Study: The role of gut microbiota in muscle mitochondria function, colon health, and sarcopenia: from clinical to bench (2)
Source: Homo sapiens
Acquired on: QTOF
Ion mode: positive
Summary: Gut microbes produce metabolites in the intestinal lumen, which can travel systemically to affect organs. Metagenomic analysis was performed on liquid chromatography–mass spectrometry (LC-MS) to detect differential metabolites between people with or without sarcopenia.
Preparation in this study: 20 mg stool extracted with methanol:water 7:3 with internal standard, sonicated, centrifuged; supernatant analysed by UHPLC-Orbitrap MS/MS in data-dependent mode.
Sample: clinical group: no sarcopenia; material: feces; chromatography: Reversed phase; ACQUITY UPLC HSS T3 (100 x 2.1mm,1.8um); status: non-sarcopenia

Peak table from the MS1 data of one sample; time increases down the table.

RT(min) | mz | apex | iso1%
2.42 | 326.2 | 1.3e3 | -
2.42 | 298.2 | 1.2e3 | -
2.42 | 115.1 | 8.3e2 | -
2.42 | 258.2 | 7.0e2 | -
2.42 | 249.2 | 6.6e2 | -
2.42 | 152.1 | 6.5e2 | -
2.42 | 246.0 | 5.7e2 | -
2.42 | 319.2 | 3.0e2 | -
2.43 | 539.2 | 1.9e3 | 25
2.43 | 254.1 | 9.4e2 | -
2.43 | 233.1 | 6.3e2 | -
2.43 | 230.1 | 5.4e2 | -
2.43 | 145.2 | 4.6e2 | -
2.43 | 155.1 | 4.5e2 | -
2.43 | 91.1 | 4.0e2 | -
2.43 | 214.1 | 3.3e2 | -
2.43 | 315.2 | 3.0e2 | -
2.43 | 202.0 | 2.4e3 | -
2.43 | 252.2 | 1.5e3 | -
2.43 | 274.1 | 5.6e2 | -
2.43 | 119.1 | 5.2e2 | -
2.43 | 118.1 | 4.8e2 | -
2.43 | 139.1 | 3.2e2 | -
2.43 | 298.1 | 3.1e2 | -
2.43 | 123.0 | 2.9e2 | -
2.43 | 69.5 | 2.5e2 | -
2.44 | 263.1 | 9.0e2 | -
2.44 | 141.1 | 5.6e2 | -
2.44 | 247.1 | 5.0e2 | -
2.44 | 111.0 | 3.6e2 | -
2.45 | 293.1 | 1.6e3 | -
2.45 | 309.2 | 4.6e2 | -
2.45 | 213.1 | 4.2e2 | -
2.46 | 271.1 | 1.9e3 | -
2.46 | 309.1 | 5.6e2 | -
2.46 | 362.2 | 3.7e2 | -
2.46 | 384.1 | 3.5e2 | -
2.47 | 321.2 | 4.1e2 | -
2.48 | 159.0 | 2.4e3 | -
2.48 | 268.2 | 1.1e3 | -
2.48 | 266.2 | 9.0e2 | -
2.48 | 341.2 | 1.3e3 | -
2.48 | 103.1 | 1.0e3 | -
2.48 | 126.0 | 3.5e2 | -
2.48 | 69.1 | 3.2e2 | -
2.49 | 306.1 | 5.6e2 | -
2.49 | 94.0 | 3.2e2 | -
2.50 | 309.2 | 2.0e3 | 24
2.50 | 192.1 | 9.6e2 | -
2.50 | 368.2 | 3.4e2 | -
2.50 | 323.2 | 3.2e2 | -
2.51 | 130.1 | 1.5e3 | -
2.51 | 222.1 | 1.2e3 | -
2.51 | 377.2 | 1.0e3 | -
2.51 | 398.2 | 3.9e2 | -
2.52 | 327.2 | 1.5e3 | -
2.52 | 313.2 | 1.1e3 | -
2.52 | 239.1 | 4.3e2 | -
2.52 | 294.2 | 3.9e2 | -
2.52 | 178.1 | 3.9e2 | -
2.52 | 242.1 | 3.7e2 | -
2.52 | 127.1 | 3.5e2 | -
2.52 | 116.0 | 3.5e2 | -
2.52 | 174.1 | 2.1e3 | -
2.52 | 303.2 | 1.1e3 | -
2.52 | 141.0 | 4.5e2 | -
2.53 | 248.1 | 5.6e2 | -
2.53 | 118.1 | 5.1e2 | -
2.53 | 125.0 | 3.8e2 | -
2.53 | 262.2 | 3.3e2 | -
2.53 | 91.0 | 3.3e2 | -
2.53 | 101.0 | 3.2e2 | -
2.53 | 57.0 | 2.7e2 | -
2.54 | 157.0 | 2.4e3 | -
2.54 | 224.1 | 1.9e3 | -
2.54 | 272.2 | 1.2e3 | -
2.54 | 220.1 | 4.3e2 | -
2.55 | 159.0 | 2.2e3 | 20
2.55 | 265.2 | 1.6e3 | -
2.55 | 257.2 | 1.1e3 | -
2.55 | 120.1 | 6.0e2 | -
2.55 | 357.2 | 4.2e2 | -
2.55 | 251.2 | 3.1e2 | -
2.56 | 190.0 | 4.4e2 | -
2.56 | 183.1 | 3.7e2 | -
2.57 | 244.1 | 5.0e2 | -
2.57 | 337.2 | 4.3e2 | -
2.57 | 169.1 | 4.1e2 | -
2.57 | 287.1 | 3.3e2 | -
2.57 | 278.1 | 5.7e2 | -
2.57 | 235.1 | 5.2e2 | -
2.57 | 279.2 | 4.4e2 | -
2.57 | 200.1 | 3.2e2 | -
2.58 | 293.1 | 5.1e2 | -
2.58 | 112.0 | 3.3e2 | -
2.59 | 156.1 | 1.3e3 | -
2.59 | 358.2 | 9.1e2 | -
2.59 | 253.2 | 7.7e2 | -
2.59 | 316.2 | 5.1e2 | -
2.59 | 126.0 | 3.4e2 | -
